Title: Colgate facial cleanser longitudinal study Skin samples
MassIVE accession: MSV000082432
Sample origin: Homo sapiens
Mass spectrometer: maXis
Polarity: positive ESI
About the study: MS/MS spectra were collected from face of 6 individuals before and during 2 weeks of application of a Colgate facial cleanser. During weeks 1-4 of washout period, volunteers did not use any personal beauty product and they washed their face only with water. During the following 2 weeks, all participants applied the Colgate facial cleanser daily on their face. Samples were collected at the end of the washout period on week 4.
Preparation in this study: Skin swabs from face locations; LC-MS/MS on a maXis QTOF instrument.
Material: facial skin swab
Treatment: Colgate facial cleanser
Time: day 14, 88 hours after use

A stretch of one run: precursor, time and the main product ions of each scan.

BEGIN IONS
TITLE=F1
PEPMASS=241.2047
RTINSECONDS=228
123.122 100
166.162 68
168.807 35
203.126 52
222.148 100
END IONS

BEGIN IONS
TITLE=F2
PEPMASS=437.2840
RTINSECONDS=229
113.064 64
116.067 36
133.086 56
207.099 53
211.979 41
219.111 53
221.138 45
225.109 47
239.088 42
243.057 37
261.149 38
267.021 58
277.151 61
283.121 40
283.146 46
297.164 33
349.114 41
393.175 41
417.237 42
432.250 38
434.255 53
435.271 100
END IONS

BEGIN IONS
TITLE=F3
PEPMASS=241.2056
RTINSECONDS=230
111.076 10
123.115 100
124.122 37
149.132 22
197.129 5
205.198 54
223.128 23
237.075 21
241.207 54
END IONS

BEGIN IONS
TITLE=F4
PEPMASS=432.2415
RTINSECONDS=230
86.064 44
89.064 39
133.085 26
155.971 23
183.067 31
186.086 22
189.134 24
205.166 28
223.096 27
223.125 30
232.128 27
240.108 80
262.186 33
265.163 25
275.200 26
283.210 23
293.211 30
311.181 24
375.135 40
397.299 25
415.227 55
432.240 100
END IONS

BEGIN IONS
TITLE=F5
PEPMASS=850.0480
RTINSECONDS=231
95.047 3
221.109 3
228.150 2
290.007 2
328.971 2
350.133 2
357.950 2
391.928 5
431.954 3
543.953 4
563.975 3
583.966 2
655.971 2
675.976 8
695.979 2
808.000 100
809.000 15
850.052 52
END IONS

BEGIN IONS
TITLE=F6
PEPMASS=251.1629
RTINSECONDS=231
95.084 11
101.095 7
167.107 11
169.121 17
209.964 13
251.159 100
END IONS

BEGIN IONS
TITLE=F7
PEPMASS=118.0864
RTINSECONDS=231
117.072 12
118.048 20
118.086 100
118.124 5
END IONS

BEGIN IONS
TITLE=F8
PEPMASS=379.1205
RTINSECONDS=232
123.113 13
166.138 14
205.075 7
217.149 9
218.143 12
219.099 13
277.216 13
291.201 7
299.189 5
311.378 13
319.891 8
321.202 9
337.113 16
342.131 9
343.114 5
356.193 4
359.239 10
377.229 7
379.124 100
END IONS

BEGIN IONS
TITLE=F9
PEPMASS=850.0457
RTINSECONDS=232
227.924 4
309.182 3
319.933 4
340.927 3
388.982 2
411.933 4
422.962 3
431.949 4
436.937 2
451.958 3
473.265 3
481.284 3
493.201 3
544.169 3
563.971 5
595.154 2
606.237 2
655.963 4
675.980 7
807.998 100
809.008 19
850.052 43
END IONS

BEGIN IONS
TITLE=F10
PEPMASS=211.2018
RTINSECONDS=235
111.078 53
149.062 41
154.980 42
193.159 100
END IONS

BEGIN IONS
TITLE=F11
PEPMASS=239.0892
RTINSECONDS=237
95.087 9
105.031 8
106.036 6
109.103 8
163.077 32
164.074 6
223.205 5
237.102 6
239.088 100
END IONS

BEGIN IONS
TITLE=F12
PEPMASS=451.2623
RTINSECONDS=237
81.072 15
114.096 16
127.113 16
215.067 11
225.110 13
226.104 12
239.083 11
246.152 17
249.101 18
253.105 12
259.111 11
265.161 15
273.083 11
283.145 11
293.133 11
317.178 11
349.197 11
364.206 11
431.008 15
449.220 13
449.246 23
451.266 100
END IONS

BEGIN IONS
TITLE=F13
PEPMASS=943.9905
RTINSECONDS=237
129.072 13
138.060 16
169.111 10
176.052 10
205.161 11
219.139 14
223.135 11
249.169 10
263.165 9
288.177 16
298.189 12
307.163 9
331.120 11
350.721 15
351.154 9
351.184 16
437.263 13
438.267 9
513.327 11
557.325 9
601.330 10
944.005 100
END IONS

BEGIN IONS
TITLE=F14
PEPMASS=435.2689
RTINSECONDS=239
142.085 66
178.059 45
217.157 33
223.093 70
231.121 41
261.106 37
277.212 55
302.198 81
313.197 27
345.187 47
347.214 53
348.036 15
357.202 60
373.150 51
373.902 44
378.237 38
401.230 47
417.085 37
417.270 32
419.291 55
433.216 100
433.261 87
END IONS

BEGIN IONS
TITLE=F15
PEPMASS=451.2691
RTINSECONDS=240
109.021 15
115.073 15
121.042 15
176.140 13
189.127 19
191.073 17
210.144 15
224.992 15
235.082 17
279.123 23
291.199 12
309.163 14
310.384 17
335.187 30
336.185 13
345.160 14
376.216 16
391.243 13
433.204 21
449.256 29
449.302 13
451.267 100
END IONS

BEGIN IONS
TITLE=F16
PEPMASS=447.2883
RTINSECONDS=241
103.037 8
109.108 14
123.044 9
127.113 7
128.114 9
132.099 6
133.085 9
155.067 9
169.025 7
171.098 6
209.134 6
215.132 10
217.107 8
223.061 9
223.137 7
291.154 8
409.178 8
411.259 7
423.166 7
424.230 6
433.204 13
447.290 100
END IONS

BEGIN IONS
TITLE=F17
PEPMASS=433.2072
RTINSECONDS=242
113.063 10
125.098 14
155.068 49
157.089 21
161.099 16
169.126 11
173.082 50
217.110 20
218.110 13
227.134 14
231.134 15
233.076 15
261.128 26
309.249 24
311.217 15
329.165 14
335.180 10
341.196 17
349.161 11
377.142 16
399.200 12
433.208 100
END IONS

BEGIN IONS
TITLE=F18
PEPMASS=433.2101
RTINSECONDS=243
93.070 16
119.082 13
125.059 28
137.091 16
145.104 18
173.082 41
209.081 13
217.107 12
235.067 15
243.122 14
271.098 15
284.079 18
319.186 17
347.010 12
360.256 13
378.281 14
389.190 16
390.115 13
415.252 18
418.336 13
431.235 23
433.204 100
END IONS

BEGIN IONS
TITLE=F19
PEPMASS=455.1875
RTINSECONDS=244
127.073 18
152.108 9
157.088 12
177.102 9
186.167 9
186.971 14
203.141 11
215.096 17
215.128 17
235.090 15
239.081 9
259.097 13
265.146 4
266.135 7
271.128 5
377.263 10
395.290 7
452.268 6
453.205 30
453.278 14
455.190 100
END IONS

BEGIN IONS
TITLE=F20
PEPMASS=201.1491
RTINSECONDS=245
132.844 13
176.975 36
201.146 100
END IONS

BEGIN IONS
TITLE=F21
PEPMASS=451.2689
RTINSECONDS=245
91.051 15
103.039 13
120.070 14
123.048 19
139.051 35
163.111 16
175.113 14
191.074 11
239.090 11
253.124 11
259.090 14
295.149 12
309.169 14
319.184 12
323.239 11
335.192 11
339.686 12
365.112 11
392.169 11
449.195 19
449.253 45
451.264 100
END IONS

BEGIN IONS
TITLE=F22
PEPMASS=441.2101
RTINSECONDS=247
99.044 9
129.054 12
143.110 10
160.993 9
161.064 11
163.075 10
169.048 9
170.036 8
175.113 9
180.992 10
183.156 16
224.095 9
232.164 8
233.144 13
235.134 9
237.071 9
299.097 9
313.159 8
369.140 10
425.257 9
439.298 14
441.209 100
END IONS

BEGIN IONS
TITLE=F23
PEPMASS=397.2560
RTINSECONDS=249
181.057 8
210.162 9
233.920 6
245.112 19
275.146 8
299.163 11
300.163 3
303.915 2
321.215 11
327.086 5
332.184 6
339.214 4
363.258 7
370.052 9
377.257 5
381.183 8
395.199 6
395.232 14
395.271 5
397.252 100
END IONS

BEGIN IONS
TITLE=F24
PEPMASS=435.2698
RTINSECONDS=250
97.066 11
123.047 11
133.102 15
147.114 13
227.142 17
235.136 11
299.196 9
309.191 9
316.114 11
319.138 12
323.137 11
343.059 9
365.107 8
417.204 9
417.247 11
433.220 4
433.316 6
435.276 100
END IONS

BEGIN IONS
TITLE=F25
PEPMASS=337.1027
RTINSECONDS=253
86.096 7
125.031 5
193.049 7
221.153 6
243.171 4
251.195 6
253.115 10
258.158 11
303.207 11
319.227 5
320.224 2
331.206 6
334.755 5
335.181 12
335.213 14
337.105 100
END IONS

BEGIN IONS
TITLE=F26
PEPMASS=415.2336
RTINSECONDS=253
117.071 23
121.100 21
137.058 18
151.054 24
169.021 22
171.107 19
180.098 16
189.114 24
193.047 22
206.101 20
227.129 32
235.127 18
245.135 30
295.158 22
297.124 18
317.212 20
355.193 16
368.158 16
382.231 25
413.267 28
413.324 16
415.229 100
END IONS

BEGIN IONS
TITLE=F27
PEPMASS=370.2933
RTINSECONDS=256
99.040 6
100.109 8
123.118 10
139.037 7
147.069 8
163.117 11
187.121 5
199.087 9
257.099 2
261.232 8
267.161 6
293.177 6
304.147 6
313.137 6
317.248 7
334.207 5
343.176 3
346.241 6
351.246 7
368.286 7
370.294 100
END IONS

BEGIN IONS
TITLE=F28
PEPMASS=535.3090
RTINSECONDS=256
124.082 23
133.087 33
147.118 15
156.135 14
177.124 30
181.085 13
189.111 18
199.127 18
206.110 15
207.103 15
286.124 14
301.214 14
331.176 22
337.161 16
419.212 21
433.278 14
476.267 16
495.291 17
521.029 17
533.296 37
533.334 23
535.317 100
END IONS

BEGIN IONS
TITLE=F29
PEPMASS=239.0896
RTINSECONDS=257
95.084 9
96.053 12
109.101 14
221.223 4
239.090 100
END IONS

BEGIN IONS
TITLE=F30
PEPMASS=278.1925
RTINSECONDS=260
149.018 7
149.097 7
191.084 7
201.026 3
205.090 5
206.100 8
209.152 5
232.933 4
233.067 8
233.143 5
233.178 5
234.132 2
237.049 3
241.149 11
261.216 9
269.143 6
275.145 2
278.191 100
END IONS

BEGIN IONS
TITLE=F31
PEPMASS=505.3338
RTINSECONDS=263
87.040 32
121.036 40
133.091 77
167.071 34
177.116 100
214.101 34
221.150 47
223.151 28
251.015 40
265.159 39
278.139 29
291.155 30
298.203 27
304.124 35
333.156 29
338.115 46
438.227 27
453.128 43
489.276 33
502.272 29
503.157 36
503.310 69
END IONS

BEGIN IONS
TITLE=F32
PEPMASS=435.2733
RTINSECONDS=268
97.000 14
119.094 18
130.085 12
143.101 12
175.103 11
224.086 10
227.148 10
238.165 11
251.143 12
299.189 7
327.978 14
334.202 10
348.176 8
353.182 10
368.124 8
375.257 10
411.042 12
411.157 10
413.017 8
430.320 8
433.263 31
435.268 100
END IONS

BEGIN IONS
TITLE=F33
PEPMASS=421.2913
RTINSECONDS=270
99.079 20
123.112 26
145.089 21
150.892 5
171.110 17
183.094 20
202.117 12
209.058 15
225.006 19
229.083 18
271.068 15
279.228 20
299.184 8
324.132 18
364.154 17
374.191 19
377.316 25
394.174 9
403.282 25
419.275 49
421.288 100
END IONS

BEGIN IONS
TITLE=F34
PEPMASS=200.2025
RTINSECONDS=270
138.973 10
177.980 22
181.165 19
183.093 6
200.201 100
END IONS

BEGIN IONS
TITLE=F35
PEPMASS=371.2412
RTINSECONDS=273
171.056 11
183.172 14
193.123 10
239.206 10
240.227 7
241.224 10
249.154 10
257.096 6
288.165 9
297.182 7
329.197 14
352.141 9
353.215 12
354.223 7
355.081 6
369.247 13
369.298 7
371.238 100
END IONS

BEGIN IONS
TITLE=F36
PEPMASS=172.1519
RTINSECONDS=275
113.131 12
114.089 22
126.091 17
128.110 25
140.111 21
142.124 100
161.128 13
168.134 15
172.154 26
END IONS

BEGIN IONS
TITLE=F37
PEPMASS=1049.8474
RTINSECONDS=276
123.082 8
240.123 8
240.232 16
241.230 7
262.213 28
299.301 9
307.268 9
308.261 8
321.176 10
341.216 11
343.304 32
365.279 100
366.288 15
381.254 9
410.298 7
665.287 13
707.566 74
708.574 26
709.578 21
723.524 7
754.497 8
1039.509 8
END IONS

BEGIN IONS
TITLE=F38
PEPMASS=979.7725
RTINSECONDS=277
199.122 5
208.066 3
219.136 4
223.151 5
240.233 100
241.235 17
262.223 5
309.169 4
333.249 3
337.138 3
339.170 5
343.294 51
344.305 11
365.277 7
453.961 4
510.164 5
685.579 46
686.583 11
687.591 5
776.375 4
781.460 4
977.513 4
END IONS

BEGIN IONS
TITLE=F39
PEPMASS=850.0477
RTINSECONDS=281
245.939 3
317.942 2
319.934 5
359.942 3
431.942 3
451.948 2
523.953 3
543.962 6
563.966 5
583.980 3
655.975 5
675.984 14
695.997 4
808.000 100
809.008 17
810.002 3
811.039 2
850.051 22
END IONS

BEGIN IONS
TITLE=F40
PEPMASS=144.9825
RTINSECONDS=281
104.008 11
121.968 52
122.023 3
131.957 3
144.982 100
END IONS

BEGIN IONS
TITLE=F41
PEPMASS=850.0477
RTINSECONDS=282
228.914 3
236.957 3
245.936 5
451.956 5
460.986 3
543.963 5
563.971 2
583.967 3
655.961 2
655.991 2
675.979 9
676.970 2
808.004 100
809.005 14
810.014 5
850.050 27
END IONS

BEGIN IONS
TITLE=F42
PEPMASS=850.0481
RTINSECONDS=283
359.948 3
431.942 2
451.961 2
543.965 2
563.970 3
675.976 5
808.003 100
809.006 19
850.049 55
END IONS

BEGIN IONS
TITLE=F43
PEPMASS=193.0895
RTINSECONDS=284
133.063 75
151.954 89
190.102 100
END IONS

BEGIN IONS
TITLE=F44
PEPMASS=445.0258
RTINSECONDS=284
89.064 22
109.007 22
153.124 16
155.110 24
167.068 27
173.097 22
198.989 24
207.168 20
217.002 87
229.144 17
242.151 23
275.163 24
293.011 100
293.215 20
347.175 20
369.012 95
371.020 19
402.133 21
408.251 20
425.248 18
427.325 25
445.024 35
END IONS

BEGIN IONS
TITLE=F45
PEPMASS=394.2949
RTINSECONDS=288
96.048 20
105.066 11
141.126 16
155.084 5
195.123 18
229.190 15
241.135 13
249.151 10
273.158 10
280.201 3
290.240 11
328.110 13
332.204 7
351.227 7
369.158 4
376.305 18
378.267 7
394.300 100
END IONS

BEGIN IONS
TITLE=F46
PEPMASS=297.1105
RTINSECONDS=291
107.086 9
119.083 3
163.116 13
176.874 2
183.102 9
195.104 7
234.238 5
251.240 5
255.232 5
258.256 10
275.146 6
275.269 10
279.201 10
280.225 5
297.110 100
END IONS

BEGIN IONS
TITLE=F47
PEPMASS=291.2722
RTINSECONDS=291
122.102 34
123.114 25
153.045 18
188.110 33
190.953 23
236.224 34
239.202 23
242.241 29
242.265 32
243.251 23
245.110 36
246.238 23
251.159 9
254.241 19
273.218 23
275.198 21
291.275 100
END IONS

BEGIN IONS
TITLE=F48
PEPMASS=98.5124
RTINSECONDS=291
86.511 100
87.001 85
END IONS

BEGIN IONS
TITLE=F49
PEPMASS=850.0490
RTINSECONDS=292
232.914 3
299.928 5
317.937 2
319.933 4
339.943 2
431.953 2
451.955 2
543.959 3
563.965 5
655.977 4
675.982 9
676.988 2
695.994 3
808.000 100
809.002 14
810.009 3
850.048 34
END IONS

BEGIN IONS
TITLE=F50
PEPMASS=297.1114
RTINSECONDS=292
142.933 10
143.094 4
175.111 8
193.158 7
201.169 9
209.148 10
219.213 6
220.988 5
233.033 12
236.207 7
237.089 6
239.229 7
240.226 6
255.237 7
257.246 18
261.180 10
275.257 7
278.206 9
279.125 8
280.204 6
295.245 5
297.110 100
END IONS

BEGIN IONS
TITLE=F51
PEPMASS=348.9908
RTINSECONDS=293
139.080 12
147.117 8
167.071 7
197.138 4
211.932 8
215.029 9
245.119 4
252.010 4
252.990 4
271.239 5
272.982 5
273.981 4
291.108 8
309.095 5
324.071 2
329.239 5
330.997 6
345.130 7
347.217 10
348.987 100
END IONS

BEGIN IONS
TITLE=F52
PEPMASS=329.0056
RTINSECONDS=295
98.984 100
116.994 5
174.992 78
175.997 3
176.990 35
251.001 35
252.006 3
252.998 43
254.003 5
254.994 7
327.010 3
329.007 14
END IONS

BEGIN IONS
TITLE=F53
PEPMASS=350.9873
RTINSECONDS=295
176.989 3
193.127 2
254.061 1
254.991 1
256.000 1
269.197 2
272.982 12
274.976 5
290.987 1
311.125 1
313.026 1
327.113 2
331.251 1
332.011 2
334.009 1
345.102 2
348.991 51
349.266 1
350.985 100
END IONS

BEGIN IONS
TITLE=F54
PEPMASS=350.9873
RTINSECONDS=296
99.045 4
135.078 4
157.123 5
163.108 3
165.090 4
190.054 3
217.020 3
234.094 3
270.062 5
271.239 4
272.990 11
274.978 15
313.011 3
314.004 3
318.167 4
327.158 4
327.223 3
331.997 5
335.226 3
348.993 50
349.132 3
350.984 100
END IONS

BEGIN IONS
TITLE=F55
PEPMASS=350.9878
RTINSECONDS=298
95.089 11
139.015 10
179.070 12
185.126 5
211.131 10
233.086 5
237.001 10
272.993 9
274.982 8
288.164 6
290.222 8
313.015 7
315.011 13
327.158 6
348.987 74
349.207 8
350.989 100
END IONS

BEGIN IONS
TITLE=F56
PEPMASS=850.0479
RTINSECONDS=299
236.958 2
245.936 3
246.924 3
299.166 3
411.946 2
431.949 3
543.959 4
563.969 4
655.971 3
675.986 9
676.983 3
808.002 100
809.005 20
810.006 3
850.048 30
END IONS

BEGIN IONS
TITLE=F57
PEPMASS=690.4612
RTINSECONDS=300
133.085 17
171.139 100
172.143 22
173.140 5
177.117 9
193.098 5
217.138 7
255.138 6
273.140 6
303.214 9
322.121 6
327.232 6
422.128 5
470.209 5
534.335 5
609.421 5
629.421 6
672.242 5
672.313 5
675.464 7
688.465 6
690.458 73
END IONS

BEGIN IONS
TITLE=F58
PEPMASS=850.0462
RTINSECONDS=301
171.138 7
175.988 3
227.924 3
228.919 3
245.938 2
299.931 3
319.934 2
359.947 4
391.926 2
451.951 2
523.954 3
543.962 3
563.971 3
583.971 2
655.975 3
675.986 13
808.000 100
809.006 17
810.001 3
850.045 37
END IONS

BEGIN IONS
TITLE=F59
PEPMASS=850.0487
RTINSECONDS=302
171.138 3
236.961 3
245.939 3
247.006 3
247.935 3
299.927 2
317.948 2
319.932 3
359.954 3
431.949 4
451.951 3
543.964 5
563.971 3
655.994 3
675.982 11
676.987 3
808.001 100
809.000 18
850.047 28
END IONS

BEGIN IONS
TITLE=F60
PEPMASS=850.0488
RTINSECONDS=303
227.929 2
245.939 3
248.922 2
299.928 3
319.937 4
359.950 2
411.952 3
523.957 2
543.964 3
563.962 4
675.977 7
695.991 2
808.001 100
809.000 13
810.001 2
850.045 47
END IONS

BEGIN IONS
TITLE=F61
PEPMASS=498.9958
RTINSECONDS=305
85.067 7
109.006 14
117.107 7
160.975 25
165.134 7
171.001 11
172.996 17
178.956 11
187.010 7
188.968 14
268.975 100
269.978 7
270.970 21
315.135 9
344.983 35
346.980 9
420.988 35
421.985 8
422.984 26
424.990 14
496.995 34
498.998 32
END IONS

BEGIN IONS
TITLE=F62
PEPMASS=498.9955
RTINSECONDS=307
98.986 11
160.976 9
162.976 32
171.129 10
192.969 10
206.985 12
243.160 9
268.975 100
270.977 42
303.121 10
344.982 38
346.980 37
357.220 14
395.208 10
420.991 43
422.988 43
424.983 24
433.225 11
461.330 10
482.376 10
496.986 33
498.997 20
END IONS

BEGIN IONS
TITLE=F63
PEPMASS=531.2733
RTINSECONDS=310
118.086 100
119.085 100
120.091 15
133.064 35
177.165 11
211.129 12
217.120 21
227.133 13
237.225 12
240.240 16
255.238 21
257.118 10
263.120 13
281.142 10
284.995 11
291.118 13
307.108 26
416.219 10
453.176 20
489.042 14
529.363 14
531.279 41
END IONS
